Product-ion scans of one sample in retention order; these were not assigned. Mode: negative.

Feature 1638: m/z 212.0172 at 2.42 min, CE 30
m/z;rel. int.
148.1114;1.00
146.0959;0.47
140.9998;0.36
92.0489;0.36
156.0106;0.25
136.0419;0.24
134.0265;0.07

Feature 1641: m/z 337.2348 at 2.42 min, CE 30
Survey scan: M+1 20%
m/z;rel. int.
255.2316;1.00
254.9055;0.34
337.2346;0.16
172.9561;0.05
194.9388;0.05
255.2623;0.03
318.8888;0.02

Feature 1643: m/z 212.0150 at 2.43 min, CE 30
m/z;rel. int.
148.1114;1.00
146.0958;0.49
92.0489;0.35
140.9997;0.35
136.0419;0.25
156.0108;0.24

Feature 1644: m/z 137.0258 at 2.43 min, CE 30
m/z;rel. int.
94.9791;1.00
76.9686;0.18
131.3461;0.07
94.8639;0.07

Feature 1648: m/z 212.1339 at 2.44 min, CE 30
m/z;rel. int.
148.1114;1.00
146.0959;0.53
140.9997;0.33
92.0489;0.32
156.0108;0.26
136.0421;0.24
134.0267;0.05

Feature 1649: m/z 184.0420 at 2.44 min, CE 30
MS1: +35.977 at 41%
m/z;rel. int.
184.0421;1.00
166.0312;0.13
76.9686;0.07
94.9787;0.02
74.0169;0.02

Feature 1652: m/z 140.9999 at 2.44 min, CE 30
m/z;rel. int.
88.8214;1.00
78.7971;0.98
86.3114;0.98
79.8954;0.93
81.3237;0.90

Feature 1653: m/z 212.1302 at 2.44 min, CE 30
m/z;rel. int.
148.1115;1.00
146.0959;0.47
92.0489;0.33
140.9998;0.32
136.0419;0.23
156.0107;0.22
134.0264;0.05

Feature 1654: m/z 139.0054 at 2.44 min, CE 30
m/z;rel. int.
96.9583;1.00
139.0057;0.32
125.7348;0.06

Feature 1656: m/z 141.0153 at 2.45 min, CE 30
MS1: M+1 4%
m/z;rel. int.
141.0186;1.00

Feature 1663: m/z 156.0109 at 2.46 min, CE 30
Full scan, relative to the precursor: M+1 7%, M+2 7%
m/z;rel. int.
156.0108;1.00
92.0489;0.45
79.9792;0.02
78.9720;0.02

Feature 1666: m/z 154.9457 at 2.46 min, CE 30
m/z;rel. int.
154.9457;1.00
72.9915;0.01

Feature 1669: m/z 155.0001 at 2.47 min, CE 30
m/z;rel. int.
72.9913;1.00

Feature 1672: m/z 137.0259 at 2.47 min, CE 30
m/z;rel. int.
94.9789;1.00
76.9685;0.10
111.0276;0.07

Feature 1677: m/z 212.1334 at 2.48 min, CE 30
m/z;rel. int.
148.1115;1.00
146.0958;0.51
140.9997;0.34
92.0489;0.29
136.0419;0.24
156.0109;0.21
134.0266;0.06

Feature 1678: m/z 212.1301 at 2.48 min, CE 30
m/z;rel. int.
148.1115;1.00
146.0958;0.55
140.9998;0.38
92.0489;0.30
136.0421;0.27
156.0108;0.24
197.8870;0.06

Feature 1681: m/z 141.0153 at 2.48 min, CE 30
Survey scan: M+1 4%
m/z;rel. int.
141.0186;1.00
129.6923;0.64
72.4948;0.58
79.3135;0.50

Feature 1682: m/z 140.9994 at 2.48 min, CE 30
m/z;rel. int.
100.7809;1.00
127.8934;0.77

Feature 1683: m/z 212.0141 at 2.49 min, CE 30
m/z;rel. int.
148.1115;1.00
146.0958;0.47
140.9998;0.34
92.0488;0.33
136.0420;0.26
156.0107;0.20
134.0263;0.06

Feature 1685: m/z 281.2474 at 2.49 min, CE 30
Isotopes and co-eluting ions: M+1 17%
m/z;rel. int.
281.2473;1.00
281.1711;0.01
281.3045;0.01
281.3194;0.01
281.1577;0.01

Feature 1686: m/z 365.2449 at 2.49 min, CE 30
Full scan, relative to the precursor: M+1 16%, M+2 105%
m/z;rel. int.
283.2614;1.00
292.8891;0.92
302.6941;0.85
90.0750;0.75
74.0532;0.70

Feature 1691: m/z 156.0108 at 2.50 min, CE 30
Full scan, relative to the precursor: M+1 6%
m/z;rel. int.
156.0108;1.00
92.0489;0.43
78.9716;0.02
79.9792;0.01

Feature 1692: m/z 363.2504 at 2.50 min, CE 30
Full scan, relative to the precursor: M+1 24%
m/z;rel. int.
281.2473;1.00
363.2507;0.18

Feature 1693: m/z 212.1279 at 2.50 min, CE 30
m/z;rel. int.
148.1115;1.00
146.0958;0.39
140.9997;0.36
92.0489;0.32
136.0420;0.23
156.0109;0.22

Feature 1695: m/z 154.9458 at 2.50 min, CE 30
m/z;rel. int.
154.9457;1.00
154.9157;0.01

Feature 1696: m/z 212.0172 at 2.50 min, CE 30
m/z;rel. int.
148.1115;1.00
146.0958;0.49
140.9998;0.38
92.0489;0.30
136.0422;0.24
156.0111;0.18
198.0193;0.07

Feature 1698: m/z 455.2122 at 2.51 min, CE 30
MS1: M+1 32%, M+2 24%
m/z;rel. int.
172.9564;1.00
154.9457;0.70
281.2464;0.16
164.9958;0.02
119.9945;0.02

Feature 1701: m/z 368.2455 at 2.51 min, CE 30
m/z;rel. int.
281.2479;1.00
304.1886;0.54
202.2008;0.53
352.7292;0.45
255.8155;0.43

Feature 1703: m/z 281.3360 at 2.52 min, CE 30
m/z;rel. int.
281.2472;1.00
281.3235;0.01
281.1897;0.01
281.1748;0.01

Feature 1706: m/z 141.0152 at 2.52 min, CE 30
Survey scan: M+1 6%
m/z;rel. int.
80.9964;1.00
109.4317;0.99
106.7649;0.98
78.6335;0.96
89.9017;0.85
138.5691;0.85
79.9868;0.80

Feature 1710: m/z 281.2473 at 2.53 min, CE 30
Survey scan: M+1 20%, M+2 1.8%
m/z;rel. int.
281.2473;1.00
70.3098;0.01

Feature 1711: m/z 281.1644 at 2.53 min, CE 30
m/z;rel. int.
281.2473;1.00
281.3237;0.01
281.1742;0.01
281.3391;0.01

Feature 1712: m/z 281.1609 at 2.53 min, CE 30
m/z;rel. int.
70.3098;1.00

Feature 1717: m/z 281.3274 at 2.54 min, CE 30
m/z;rel. int.
70.3099;1.00

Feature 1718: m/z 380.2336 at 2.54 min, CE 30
m/z;rel. int.
282.2507;1.00
281.2475;0.37
282.2869;0.02

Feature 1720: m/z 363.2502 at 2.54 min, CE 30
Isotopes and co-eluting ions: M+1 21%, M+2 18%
m/z;rel. int.
281.2474;1.00
363.2502;0.19

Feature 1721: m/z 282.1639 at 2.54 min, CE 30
m/z;rel. int.
282.2507;1.00
282.1768;0.01
282.3453;0.01
282.3251;0.01

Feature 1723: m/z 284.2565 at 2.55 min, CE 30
m/z;rel. int.
284.2567;1.00
71.0623;0.01

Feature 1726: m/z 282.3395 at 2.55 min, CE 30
m/z;rel. int.
70.5609;1.00

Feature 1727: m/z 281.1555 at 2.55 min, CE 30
m/z;rel. int.
70.3100;1.00

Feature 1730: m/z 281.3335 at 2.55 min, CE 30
m/z;rel. int.
70.3100;1.00

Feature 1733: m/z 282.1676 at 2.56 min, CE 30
m/z;rel. int.
70.5608;1.00

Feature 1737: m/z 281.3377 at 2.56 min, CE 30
m/z;rel. int.
70.3100;1.00

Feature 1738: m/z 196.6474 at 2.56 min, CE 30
m/z;rel. int.
184.2069;1.00
101.3373;0.90

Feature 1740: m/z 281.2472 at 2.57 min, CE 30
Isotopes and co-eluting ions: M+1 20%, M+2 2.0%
m/z;rel. int.
281.2473;1.00
281.3238;0.01
281.3377;0.01
281.1759;0.01

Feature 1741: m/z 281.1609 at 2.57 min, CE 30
m/z;rel. int.
70.3100;1.00

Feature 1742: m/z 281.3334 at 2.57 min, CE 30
m/z;rel. int.
281.2473;1.00
281.1721;0.01
281.3437;0.01
281.1892;0.01

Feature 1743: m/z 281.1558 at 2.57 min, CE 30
m/z;rel. int.
281.2473;1.00
281.3234;0.01
281.1901;0.01
281.1749;0.01

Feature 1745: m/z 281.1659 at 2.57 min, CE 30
m/z;rel. int.
70.3098;1.00

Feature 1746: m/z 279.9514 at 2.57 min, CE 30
m/z;rel. int.
201.6913;1.00
116.5887;0.81
85.0629;0.67
128.0644;0.64

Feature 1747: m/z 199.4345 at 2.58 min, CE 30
m/z;rel. int.
119.3527;1.00
166.1341;0.99
79.4302;0.97

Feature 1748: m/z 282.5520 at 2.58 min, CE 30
m/z;rel. int.
70.5608;1.00

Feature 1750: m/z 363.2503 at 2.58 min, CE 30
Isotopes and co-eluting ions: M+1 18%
m/z;rel. int.
281.2473;1.00
363.2504;0.18

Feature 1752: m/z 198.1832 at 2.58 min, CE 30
m/z;rel. int.
132.0797;1.00
134.0972;0.80
92.9767;0.55

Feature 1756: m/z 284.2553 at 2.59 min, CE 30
m/z;rel. int.
284.2563;1.00
71.0621;0.01
71.0670;0.01

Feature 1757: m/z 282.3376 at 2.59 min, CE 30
m/z;rel. int.
70.5608;1.00

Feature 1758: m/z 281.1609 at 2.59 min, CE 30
m/z;rel. int.
70.3101;1.00

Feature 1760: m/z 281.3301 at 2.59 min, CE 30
m/z;rel. int.
70.3101;1.00

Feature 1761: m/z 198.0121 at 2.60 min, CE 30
m/z;rel. int.
134.0960;1.00
138.9068;0.48

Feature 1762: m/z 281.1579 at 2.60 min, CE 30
m/z;rel. int.
70.3099;1.00

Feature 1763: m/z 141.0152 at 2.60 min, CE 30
m/z;rel. int.
141.0183;1.00
119.4217;0.94

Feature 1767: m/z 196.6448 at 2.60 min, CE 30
m/z;rel. int.
74.5613;1.00
125.6413;0.99
126.4386;0.89
79.3339;0.88

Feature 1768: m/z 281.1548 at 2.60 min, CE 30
m/z;rel. int.
70.3099;1.00

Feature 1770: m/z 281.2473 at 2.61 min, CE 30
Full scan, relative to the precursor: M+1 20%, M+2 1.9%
m/z;rel. int.
281.2474;1.00
70.3100;0.01

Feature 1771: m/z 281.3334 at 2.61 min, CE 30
m/z;rel. int.
70.3100;1.00

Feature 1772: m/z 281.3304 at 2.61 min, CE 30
m/z;rel. int.
281.2474;1.00
281.1739;0.01
281.3407;0.01
281.1896;0.01
281.3229;0.01

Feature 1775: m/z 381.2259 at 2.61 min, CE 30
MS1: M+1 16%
m/z;rel. int.
281.2474;1.00
98.9703;0.64
283.2534;0.14
282.2507;0.07
78.9642;0.03
197.9918;0.03

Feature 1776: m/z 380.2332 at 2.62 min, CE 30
m/z;rel. int.
282.2508;1.00
281.2475;0.31

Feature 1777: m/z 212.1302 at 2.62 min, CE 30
m/z;rel. int.
148.1115;1.00
146.0958;0.47
92.0489;0.30
140.9999;0.28
136.0421;0.23
156.0107;0.20
134.0264;0.06

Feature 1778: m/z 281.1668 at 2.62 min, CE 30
m/z;rel. int.
70.3100;1.00

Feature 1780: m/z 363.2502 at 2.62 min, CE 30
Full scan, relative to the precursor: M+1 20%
m/z;rel. int.
281.2474;1.00
363.2501;0.17

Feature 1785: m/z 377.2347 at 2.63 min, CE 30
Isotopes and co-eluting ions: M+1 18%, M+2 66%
m/z;rel. int.
281.2473;1.00

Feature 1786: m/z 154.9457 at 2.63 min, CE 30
m/z;rel. int.
154.9457;1.00
72.9916;0.01

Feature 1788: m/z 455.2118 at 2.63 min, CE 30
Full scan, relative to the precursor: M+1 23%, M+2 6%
m/z;rel. int.
172.9563;1.00
154.9457;0.70
281.2469;0.19

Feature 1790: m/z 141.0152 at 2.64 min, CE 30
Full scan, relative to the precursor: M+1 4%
m/z;rel. int.
124.3161;1.00
103.8562;0.80

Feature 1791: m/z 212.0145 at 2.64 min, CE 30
m/z;rel. int.
148.1115;1.00
146.0958;0.50
141.0000;0.37
92.0489;0.33
136.0418;0.24
156.0111;0.24
134.0263;0.06

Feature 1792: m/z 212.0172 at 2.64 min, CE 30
m/z;rel. int.
148.1115;1.00
146.0958;0.46
140.9997;0.31
92.0489;0.27
156.0106;0.21
136.0422;0.20

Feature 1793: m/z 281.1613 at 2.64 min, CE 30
m/z;rel. int.
70.3100;1.00

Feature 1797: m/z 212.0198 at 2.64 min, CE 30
m/z;rel. int.
148.1115;1.00
146.0958;0.50
140.9997;0.35
92.0489;0.33
136.0420;0.27
156.0107;0.26
134.0265;0.06

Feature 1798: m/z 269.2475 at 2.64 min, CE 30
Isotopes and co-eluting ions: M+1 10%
m/z;rel. int.
269.2475;1.00
203.0720;0.01

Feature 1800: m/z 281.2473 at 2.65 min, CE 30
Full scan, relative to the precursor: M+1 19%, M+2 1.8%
m/z;rel. int.
281.2473;1.00
70.3099;0.01

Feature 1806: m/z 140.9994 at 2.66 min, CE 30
m/z;rel. int.
73.9626;1.00

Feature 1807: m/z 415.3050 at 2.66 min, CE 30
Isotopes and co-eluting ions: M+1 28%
m/z;rel. int.
314.8717;1.00
198.0484;0.58
332.8885;0.17
304.1896;0.17
378.8641;0.16
304.2250;0.15
158.0151;0.14
295.1424;0.13
79.0714;0.12

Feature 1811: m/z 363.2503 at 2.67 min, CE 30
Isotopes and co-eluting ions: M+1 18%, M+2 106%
m/z;rel. int.
281.2474;1.00
363.2503;0.18

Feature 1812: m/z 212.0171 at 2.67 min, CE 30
m/z;rel. int.
148.1115;1.00
146.0959;0.49
140.9998;0.36
92.0489;0.32
136.0421;0.25
156.0108;0.24
197.8439;0.06
134.0264;0.06

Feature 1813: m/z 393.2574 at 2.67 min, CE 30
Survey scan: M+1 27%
m/z;rel. int.
314.8726;1.00
368.6882;0.32
175.9243;0.31
153.9967;0.25
121.0155;0.25

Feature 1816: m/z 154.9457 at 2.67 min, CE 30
m/z;rel. int.
154.9457;1.00
72.9914;0.01

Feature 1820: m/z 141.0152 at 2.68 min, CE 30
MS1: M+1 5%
m/z;rel. int.
141.0176;1.00
138.3567;0.84
71.1827;0.78
82.8010;0.69

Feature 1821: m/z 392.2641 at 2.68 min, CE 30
m/z;rel. int.
304.2183;1.00
276.2457;0.55
84.5343;0.48
98.7444;0.48
205.2698;0.48
152.7154;0.45
71.4804;0.44
116.3852;0.43
98.2001;0.43
145.3465;0.42
128.2666;0.42
126.1972;0.42
105.2178;0.41

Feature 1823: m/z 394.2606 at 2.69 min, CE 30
m/z;rel. int.
203.0772;1.00
277.7207;0.95
275.8721;0.90
90.9131;0.83
157.1657;0.82

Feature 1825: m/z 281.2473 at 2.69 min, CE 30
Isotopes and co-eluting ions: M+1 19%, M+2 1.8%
m/z;rel. int.
281.2473;1.00
70.3099;0.01

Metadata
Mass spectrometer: Thermo Q Exactive Plus Orbitrap
Study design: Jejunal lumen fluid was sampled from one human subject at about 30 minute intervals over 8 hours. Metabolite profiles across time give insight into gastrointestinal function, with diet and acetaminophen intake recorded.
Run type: pooled QC
Method: CSH, negative mode
Sample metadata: material: Jejunum
Study: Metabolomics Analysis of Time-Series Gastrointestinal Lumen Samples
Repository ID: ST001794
